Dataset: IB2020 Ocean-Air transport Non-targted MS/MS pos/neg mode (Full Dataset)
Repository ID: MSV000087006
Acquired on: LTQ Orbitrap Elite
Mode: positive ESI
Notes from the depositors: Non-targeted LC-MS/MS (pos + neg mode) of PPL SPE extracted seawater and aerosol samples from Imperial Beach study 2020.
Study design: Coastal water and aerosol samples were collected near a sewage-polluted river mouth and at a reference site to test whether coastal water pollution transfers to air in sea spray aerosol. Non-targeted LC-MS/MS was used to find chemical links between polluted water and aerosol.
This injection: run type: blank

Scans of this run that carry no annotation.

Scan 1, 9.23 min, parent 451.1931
(446.1495 100)
(428.1385 42)
(423.1331 25)
(348.1824 22)
(247.0989 13)
(246.0910 11)
(260.1059 8)
(233.0827 7)
(288.1380 7)
(410.1273 6)

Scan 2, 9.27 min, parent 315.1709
(315.1709 100)
(170.0856 89)
(154.1085 49)
(171.0893 7)
(186.1649 4)
(153.1023 4)
(114.9612 4)
(155.1123 3)

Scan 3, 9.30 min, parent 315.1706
(315.1706 100)
(170.0855 75)
(154.1083 40)
(171.0890 6)
(153.1021 4)
(186.1647 4)
(114.9611 3)
(155.1120 3)

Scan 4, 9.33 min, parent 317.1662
(317.1674 100)
(172.0809 52)
(154.1082 35)
(170.0853 14)
(171.0887 5)
(153.1023 4)
(156.1144 3)
(155.1121 3)
(186.1641 2)
(116.9576 2)

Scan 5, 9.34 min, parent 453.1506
(448.1456 100)
(248.0859 30)
(430.1353 27)
(425.1301 25)
(249.0939 22)
(235.0784 21)
(350.1782 14)
(234.0705 14)
(290.1332 10)
(262.1019 10)

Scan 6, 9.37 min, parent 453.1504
(448.1456 100)
(248.0861 47)
(425.1299 43)
(235.0784 36)
(430.1349 32)
(234.0703 32)
(341.0504 14)
(249.0939 14)
(290.1328 14)
(315.0344 12)

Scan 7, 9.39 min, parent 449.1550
(421.1337 100)
(426.1388 40)
(444.1498 28)
(403.1228 27)
(383.0969 12)
(449.1544 4)
(408.1265 4)

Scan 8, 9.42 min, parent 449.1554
(421.1335 100)
(426.1386 30)
(403.1227 30)
(444.1497 20)
(383.0968 14)
(408.1264 3)

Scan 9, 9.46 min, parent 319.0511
(319.0509 100)
(190.9532 6)
(301.2880 4)
(111.1457 4)
(57.0317 3)
(268.3193 3)
(74.0947 3)
(196.0132 3)
(238.8285 3)

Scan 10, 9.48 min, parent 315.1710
(315.1703 100)
(170.0853 61)
(154.1081 33)
(186.1644 4)
(114.9610 3)
(153.1021 3)

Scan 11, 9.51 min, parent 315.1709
(315.1702 100)
(170.0853 62)
(154.1081 34)
(186.1643 3)
(153.1024 2)
(114.9613 2)

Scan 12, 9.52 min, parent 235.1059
(235.1056 100)
(151.0387 46)
(111.0533 17)

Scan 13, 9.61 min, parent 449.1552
(421.1338 100)
(403.1231 36)
(383.0972 16)
(426.1389 13)
(444.1508 9)
(385.1119 5)

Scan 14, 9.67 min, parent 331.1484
(331.1475 100)
(170.0853 94)
(202.1417 47)
(164.0009 23)
(186.1646 18)
(179.0530 16)
(154.1081 15)
(114.9608 12)
(145.9899 7)
(181.0862 7)

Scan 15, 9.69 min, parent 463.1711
(435.1494 100)
(458.1654 63)
(440.1542 61)
(417.1382 22)
(397.1128 17)
(422.1427 10)
(463.1704 6)
(379.0997 5)

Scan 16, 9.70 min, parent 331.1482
(331.1481 100)
(202.1419 61)
(164.0010 52)
(170.0855 40)
(186.1647 37)
(179.0532 33)
(154.1083 28)
(145.9904 19)
(234.1130 12)
(114.9606 3)

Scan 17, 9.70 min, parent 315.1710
(315.1703 100)
(170.0853 61)
(154.1082 35)
(186.1648 3)
(114.9607 3)
(153.1013 2)

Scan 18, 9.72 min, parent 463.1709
(435.1489 100)
(440.1540 58)
(458.1648 51)
(417.1382 24)
(397.1115 11)
(422.1409 8)
(463.1691 7)
(379.1031 4)

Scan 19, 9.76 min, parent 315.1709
(315.1707 100)
(170.0856 61)
(154.1084 32)
(114.9612 3)
(153.1025 3)
(186.1649 2)
(115.9674 2)
(181.0867 2)

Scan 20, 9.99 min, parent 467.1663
(439.1450 100)
(234.0704 55)
(313.0193 44)
(220.0548 42)
(462.1611 36)
(355.0751 31)
(301.0191 28)
(383.0976 27)
(327.0352 26)
(133.0643 25)

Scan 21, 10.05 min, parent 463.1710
(435.1486 100)
(417.1378 33)
(397.1120 16)
(440.1536 13)
(458.1655 12)
(381.1141 4)
(399.1276 3)

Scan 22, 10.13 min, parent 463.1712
(435.1491 100)
(417.1386 55)
(397.1132 16)
(440.1541 11)
(399.1267 11)
(458.1649 7)
(381.1146 5)

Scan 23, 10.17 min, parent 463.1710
(435.1488 100)
(417.1384 51)
(397.1125 15)
(440.1539 10)
(399.1273 10)
(458.1655 7)
(381.1176 4)
(415.1217 3)

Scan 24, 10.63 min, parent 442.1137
(129.0542 100)
(95.0857 86)
(245.2262 74)
(147.0651 65)
(118.8639 45)
(304.3656 41)
(333.7204 40)
(337.8653 39)
(183.1886 37)
(109.1016 35)

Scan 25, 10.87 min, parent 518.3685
(518.3745 100)
(159.0654 48)
(381.2987 25)
(87.0443 16)
(89.0600 12)
(73.0286 10)
(262.8410 9)
(95.0858 7)
(108.0951 7)
(258.0583 6)

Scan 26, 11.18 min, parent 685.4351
(685.4334 100)
(670.4071 1)

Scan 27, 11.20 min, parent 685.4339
(685.4333 100)
(670.4090 1)

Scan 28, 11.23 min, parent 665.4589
(497.2708 100)
(496.2681 76)
(553.3339 31)
(440.2052 25)
(441.2084 21)
(552.3305 13)
(495.2651 12)
(439.2013 7)
(609.3948 3)
(385.1463 3)

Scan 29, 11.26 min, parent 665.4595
(497.2707 100)
(496.2678 77)
(553.3337 36)
(440.2055 24)
(441.2079 22)
(552.3285 14)
(495.2653 11)
(384.1441 5)
(384.3251 4)
(609.3928 4)

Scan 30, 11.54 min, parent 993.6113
(993.6078 100)
(481.2755 19)
(535.3220 14)
(681.3776 11)
(313.2365 11)
(536.3195 5)
(735.4152 5)
(682.3762 5)
(881.4567 4)
(201.1110 4)

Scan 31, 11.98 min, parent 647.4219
(647.4188 100)
(535.2959 82)
(591.3574 79)
(479.2336 23)
(454.3278 3)
(117.1179 3)
(179.2105 3)

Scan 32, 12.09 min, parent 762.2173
(301.0588 100)
(299.0613 84)
(361.0256 79)
(167.0552 69)
(300.0614 57)
(91.0571 43)
(239.0943 39)
(359.0260 32)
(302.0590 32)
(241.0921 32)

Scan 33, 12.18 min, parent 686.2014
(361.0255 100)
(359.0275 92)
(360.0277 51)
(239.0944 46)
(91.0569 42)
(167.0550 34)
(357.0670 31)
(225.0425 28)
(355.0692 27)
(299.0611 20)

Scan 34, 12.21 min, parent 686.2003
(361.0257 100)
(359.0277 85)
(360.0282 50)
(91.0570 48)
(239.0946 44)
(167.0551 35)
(357.0676 31)
(225.0428 30)
(355.0692 27)
(299.0611 20)

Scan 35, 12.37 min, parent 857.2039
(857.2034 100)
(400.8257 3)
(221.8035 2)
(817.1706 2)
(422.8080 2)
(359.0804 2)
(278.1859 2)
(132.8281 2)
(273.1250 2)
(658.7333 2)

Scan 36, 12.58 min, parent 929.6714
(929.6672 100)
(556.6285 5)
(632.8726 5)
(84.1160 5)
(141.9162 5)
(257.9765 5)
(138.9579 5)
(96.9574 5)
(468.6849 4)
(137.9556 4)

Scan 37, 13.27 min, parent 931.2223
(931.2219 100)
(425.4511 5)
(69.0096 5)
(185.9859 5)
(178.1244 5)
(473.3015 5)
(193.0592 5)
(341.3014 4)
(53.8991 4)

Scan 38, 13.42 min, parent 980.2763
(299.0607 100)
(359.0280 80)
(239.0944 59)
(355.0685 41)
(167.0545 38)
(225.0424 37)
(91.0572 19)
(149.0435 15)
(221.0827 14)
(415.0348 14)

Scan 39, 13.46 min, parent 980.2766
(359.0277 100)
(299.0611 99)
(239.0947 71)
(167.0553 47)
(355.0686 42)
(225.0427 34)
(415.0353 23)
(344.9767 17)
(285.0099 15)
(221.0852 14)

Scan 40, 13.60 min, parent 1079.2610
(1079.2601 100)
(847.2062 7)
(927.2960 7)
(529.1083 6)
(734.0768 6)
(649.8014 6)
(744.3408 6)
(77.0711 6)
(703.7603 6)
(188.8244 6)

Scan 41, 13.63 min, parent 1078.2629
(1078.2711 100)
(887.7890 30)
(705.1053 26)
(78.0242 23)
(332.1723 22)
(332.2111 22)
(114.8487 22)
(852.2266 22)
(94.0284 22)
(484.1948 22)

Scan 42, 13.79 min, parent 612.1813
(357.0670 100)
(355.0690 63)
(239.0946 61)
(91.0570 47)
(299.0610 40)
(356.0696 38)
(301.0587 34)
(167.0551 29)
(241.0915 25)
(420.9921 22)

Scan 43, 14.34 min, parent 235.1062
(235.1057 100)
(151.0387 50)
(111.0533 16)
(131.9739 4)
(229.9262 2)
(113.9628 2)

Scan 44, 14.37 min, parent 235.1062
(235.1058 100)
(151.0388 48)
(111.0534 17)
(131.9740 3)
(113.9636 2)

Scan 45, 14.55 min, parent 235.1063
(235.1058 100)
(151.0388 48)
(111.0533 17)
(131.9739 3)
(229.9264 2)

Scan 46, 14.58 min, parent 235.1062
(235.1058 100)
(151.0388 50)
(111.0533 16)
(131.9741 2)
(229.9271 2)
(113.9628 2)

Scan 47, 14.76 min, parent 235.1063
(235.1057 100)
(151.0387 45)
(111.0533 16)
(131.9739 2)

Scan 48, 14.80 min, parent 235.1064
(235.1057 100)
(151.0387 47)
(111.0533 16)
(131.9740 2)

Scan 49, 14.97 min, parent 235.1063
(235.1059 100)
(151.0388 45)
(111.0533 15)
(131.9739 2)

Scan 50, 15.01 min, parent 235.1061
(235.1056 100)
(151.0387 47)
(111.0532 17)
